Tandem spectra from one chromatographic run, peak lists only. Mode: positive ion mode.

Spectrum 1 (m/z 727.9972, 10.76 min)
strong (>30%): 133.0859 144.0757 177.1110 377.2125
medium (5-30%): 117.0899 166.0887 188.1012 221.1375 254.1423 333.1833

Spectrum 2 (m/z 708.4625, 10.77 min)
strong (>30%): 708.4625
weak (<5%): 133.0840 144.0749 166.0900 177.1105 210.1100 221.1369 232.1286 377.2158 421.2376

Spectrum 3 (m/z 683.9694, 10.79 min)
strong (>30%): 133.0854 144.0760 166.0903 177.1121 188.1030 221.1391 333.1826 377.2132 681.4448
medium (5-30%): 419.2263

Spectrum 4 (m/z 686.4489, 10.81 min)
strong (>30%): 686.4492
weak (<5%): 133.0858 144.0767 166.0894 177.1110 188.1016 221.1392 289.1608 375.2017 377.2117

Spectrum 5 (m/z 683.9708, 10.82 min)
strong (>30%): 133.0861 144.0759 166.0888 177.1111 377.2119
medium (5-30%): 188.1019 221.1352 232.1279 333.1870 421.2365

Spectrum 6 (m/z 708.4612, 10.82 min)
strong (>30%): 708.4614
weak (<5%): 166.0887 188.1003 705.5034

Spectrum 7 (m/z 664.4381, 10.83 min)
strong (>30%): 664.4351
weak (<5%): 133.0859 144.0753 166.0885 177.1107 188.1010 221.1372 377.2146 421.2393 661.4797

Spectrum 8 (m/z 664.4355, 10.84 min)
strong (>30%): 664.4356
weak (<5%): 133.0851 144.0764 166.0892 177.1125 188.1021 221.1393 377.2136 657.3699 661.4650

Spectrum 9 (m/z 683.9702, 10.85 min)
strong (>30%): 133.0866 144.0750 166.0893 177.1126 188.1029 210.1124 377.2166
medium (5-30%): 221.1392 232.1283 421.2389

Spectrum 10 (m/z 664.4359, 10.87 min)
strong (>30%): 664.4355
medium (5-30%): 133.0851
weak (<5%): 144.0750 166.0908 177.1097 188.1049 221.1384 377.2138 421.2377 661.4810

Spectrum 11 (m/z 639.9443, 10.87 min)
strong (>30%): 133.0844 144.0762 166.0896 177.1118 377.2114
medium (5-30%): 134.0886 188.1025 221.1381 333.1889 421.2412

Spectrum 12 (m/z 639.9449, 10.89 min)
strong (>30%): 133.0855 144.0766 166.0886 177.1117 188.1011 221.1377 331.1700 377.2146
medium (5-30%): 232.1290 333.1905

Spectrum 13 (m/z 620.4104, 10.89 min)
strong (>30%): 620.4091
weak (<5%): 133.0854 144.0751 166.0908 177.1119 188.0993 333.1834 377.2131 613.3387 618.4598

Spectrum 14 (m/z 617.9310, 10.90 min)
strong (>30%): 133.0863 144.0764 166.0892 177.1123 615.4422
medium (5-30%): 188.1022 221.1378 333.1898 377.2142 613.3370

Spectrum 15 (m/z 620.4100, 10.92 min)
strong (>30%): 620.4105
weak (<5%): 133.0859 144.0763 166.0890 177.1115 188.1018 221.1410 333.1847 377.2141 421.2415

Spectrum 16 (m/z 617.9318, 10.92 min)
strong (>30%): 133.0865 144.0753 166.0888 177.1121 333.1861 377.2112 421.2389 613.3403 615.4400
medium (5-30%): 221.1395

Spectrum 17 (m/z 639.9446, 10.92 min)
strong (>30%): 133.0849 177.1093 221.1365 377.2119 421.2356

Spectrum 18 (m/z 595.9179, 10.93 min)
strong (>30%): 133.0869 144.0757 166.0893 177.1114 188.1023 333.1879 377.2131 421.2426
medium (5-30%): 221.1385 232.1293

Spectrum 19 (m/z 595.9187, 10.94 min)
strong (>30%): 133.0849 144.0756 166.0874 177.1117
medium (5-30%): 134.0891 188.1019 221.1384 377.2149 421.2375 569.3116

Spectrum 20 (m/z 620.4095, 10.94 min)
strong (>30%): 620.4072
weak (<5%): 133.0865 144.0766 166.0900 177.1088 333.1880 377.2163

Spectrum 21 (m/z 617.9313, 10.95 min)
strong (>30%): 133.0852 144.0757 166.0886 177.1117 221.1392 377.2160 421.2349 615.4434

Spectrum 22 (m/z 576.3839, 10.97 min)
strong (>30%): 576.3834
weak (<5%): 133.0864 144.0747 166.0890 177.1115 333.1883 377.2165 419.2279 463.2555 569.3117

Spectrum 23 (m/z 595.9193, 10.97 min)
strong (>30%): 133.0854 144.0763 166.0886 177.1119 188.1051 221.1372 333.1875 377.2127 421.2380 469.3547

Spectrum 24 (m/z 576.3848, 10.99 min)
strong (>30%): 576.3838
medium (5-30%): 144.0764
weak (<5%): 133.0852 166.0901 177.1112 188.1020 221.1378 333.1864 377.2168 569.3124

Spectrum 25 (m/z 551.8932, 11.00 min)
strong (>30%): 133.0851 144.0767 166.0895 177.1111 289.1635 333.1889 377.2141 378.2215 421.2398 481.2547

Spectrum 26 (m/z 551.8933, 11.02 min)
strong (>30%): 133.0857 144.0764 166.0899 177.1114 188.1047 377.2148 421.2398 525.2861
medium (5-30%): 210.1131 333.1904

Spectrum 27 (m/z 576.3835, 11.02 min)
strong (>30%): 576.3834
medium (5-30%): 144.0775
weak (<5%): 133.0859 166.0895 188.1050 569.3068

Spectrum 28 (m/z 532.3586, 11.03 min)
strong (>30%): 532.3572
weak (<5%): 133.0878 144.0768 166.0932 177.1127 377.2148 421.2431 513.3905 525.2874

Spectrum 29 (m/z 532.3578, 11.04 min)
strong (>30%): 532.3574
weak (<5%): 133.0857 144.0748 166.0884 177.1116 333.1897 377.2130 421.2390 481.2629 525.2902

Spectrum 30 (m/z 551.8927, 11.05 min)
strong (>30%): 133.0849 144.0771 166.0885 177.1120 421.2417 525.2825

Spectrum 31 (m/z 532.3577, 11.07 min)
strong (>30%): 532.3569
medium (5-30%): 133.0844 144.0762 177.1118
weak (<5%): 166.0905 221.1393 333.1858 377.2177 481.2598 525.2889

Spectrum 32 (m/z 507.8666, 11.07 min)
strong (>30%): 133.0865 144.0762 166.0905 177.1110 221.1391 333.1852 377.2107 421.2397 437.2346 481.2618

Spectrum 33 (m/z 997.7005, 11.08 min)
strong (>30%): 997.6989

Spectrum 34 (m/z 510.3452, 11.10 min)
strong (>30%): 510.3446
weak (<5%): 133.0851 144.0749 166.0897 177.1127 221.1365 289.1635 377.2153 437.2372 481.2605

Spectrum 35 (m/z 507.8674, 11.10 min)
strong (>30%): 133.0864 144.0754 166.0904 177.1129 377.2141 421.2369 463.2599 481.2590
medium (5-30%): 188.1022 221.1409

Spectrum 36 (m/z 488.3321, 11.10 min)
strong (>30%): 488.3311
medium (5-30%): 377.2142 481.2613
weak (<5%): 133.0862

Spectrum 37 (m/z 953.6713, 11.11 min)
strong (>30%): 953.6743
weak (<5%): 133.0862 949.7101 950.7189

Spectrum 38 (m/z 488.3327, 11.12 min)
strong (>30%): 488.3314
medium (5-30%): 144.0761
weak (<5%): 133.0865 333.1900 419.2287 421.2366 481.2623 482.2738

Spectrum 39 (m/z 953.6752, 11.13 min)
strong (>30%): 953.6750
weak (<5%): 133.0849

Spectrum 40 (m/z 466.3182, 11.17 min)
strong (>30%): 466.3148
medium (5-30%): 465.3662

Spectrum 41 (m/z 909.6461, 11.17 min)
strong (>30%): 909.6468
weak (<5%): 133.0838

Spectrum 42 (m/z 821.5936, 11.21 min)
strong (>30%): 821.5949

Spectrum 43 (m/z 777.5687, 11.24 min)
strong (>30%): 777.5694
weak (<5%): 133.0842

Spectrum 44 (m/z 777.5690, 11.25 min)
strong (>30%): 777.5697
weak (<5%): 177.1135

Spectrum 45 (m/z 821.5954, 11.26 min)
strong (>30%): 821.5938
weak (<5%): 133.0906

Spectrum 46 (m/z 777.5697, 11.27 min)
strong (>30%): 777.5688
weak (<5%): 777.7336

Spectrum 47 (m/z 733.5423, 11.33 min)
strong (>30%): 733.5412

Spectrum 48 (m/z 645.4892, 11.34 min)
strong (>30%): 645.4902
weak (<5%): 643.4526

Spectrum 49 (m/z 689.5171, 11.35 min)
strong (>30%): 689.5164
weak (<5%): 687.5039

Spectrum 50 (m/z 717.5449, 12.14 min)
strong (>30%): 717.5477

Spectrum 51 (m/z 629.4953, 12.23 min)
strong (>30%): 629.4943
medium (5-30%): 627.4767

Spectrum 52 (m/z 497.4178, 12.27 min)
strong (>30%): 497.4168
weak (<5%): 494.5628 495.5622

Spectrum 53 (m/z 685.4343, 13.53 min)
strong (>30%): 685.4348
medium (5-30%): 553.3278

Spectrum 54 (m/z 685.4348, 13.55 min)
strong (>30%): 685.4338
weak (<5%): 665.4604

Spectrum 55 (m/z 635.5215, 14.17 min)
strong (>30%): 635.5206
medium (5-30%): 158.9643 226.9510 283.2611 311.2923

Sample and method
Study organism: Homo sapiens
Instrument: maXis
Material: child mattress dust
Health: no asthma
Title: Mattress Dust
